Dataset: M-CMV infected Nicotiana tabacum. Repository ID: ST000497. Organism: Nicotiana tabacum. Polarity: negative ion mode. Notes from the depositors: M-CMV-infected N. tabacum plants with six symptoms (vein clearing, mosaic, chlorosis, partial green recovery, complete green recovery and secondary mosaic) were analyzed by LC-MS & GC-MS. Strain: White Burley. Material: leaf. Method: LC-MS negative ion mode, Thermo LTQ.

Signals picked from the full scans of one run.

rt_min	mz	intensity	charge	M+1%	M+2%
0.56	382.6	8.5e3	-	-	-
0.56	190.9	1.1e6	1	6	2
0.56	173.1	4.4e4	1	7	-
0.56	391.1	9.8e3	-	-	-
0.59	288.9	5.7e4	1	8	7
0.59	132.9	3.3e6	1	4	-
0.59	194.9	2.9e5	1	2	8
0.59	230.9	1.1e5	1	6	-
0.59	115.1	6.6e4	-	-	-
0.59	275.1	5.5e4	-	-	-
0.59	103.0	5.3e4	-	-	-
0.59	266.8	4.9e4	-	-	-
0.59	259.0	4.1e4	-	-	-
0.59	356.9	4.1e4	1	10	-
0.59	274.1	1.7e4	-	-	-
0.59	392.9	1.2e4	-	-	-
0.59	454.7	7.9e3	-	-	-
0.60	144.9	9.4e4	-	-	-
0.60	117.1	8.8e4	-	-	-
0.60	101.2	8.9e3	-	-	-
0.60	305.0	8.1e3	-	-	-
0.60	207.0	7.6e3	-	-	-
0.61	143.0	8.3e3	-	-	-
0.61	145.9	2.4e5	1	10	-
0.61	132.1	1.9e5	-	-	-
0.61	95.1	7.4e4	-	-	-
0.61	244.0	1.9e4	-	-	-
0.61	333.1	1.7e4	1	16	30
0.61	203.0	1.0e4	-	-	-
0.61	307.0	7.1e3	-	-	-
0.61	277.0	6.4e3	-	-	-
0.61	506.8	5.5e3	-	-	-
0.62	97.0	3.0e5	1	4	27
0.62	208.9	9.6e4	1	9	11
0.62	80.9	5.5e4	-	-	-
0.62	83.0	1.7e4	-	-	-
0.62	175.1	1.6e4	-	-	-
0.62	327.0	1.4e4	-	-	-
0.62	170.9	1.2e4	-	-	-
0.62	268.0	9.3e3	-	-	-
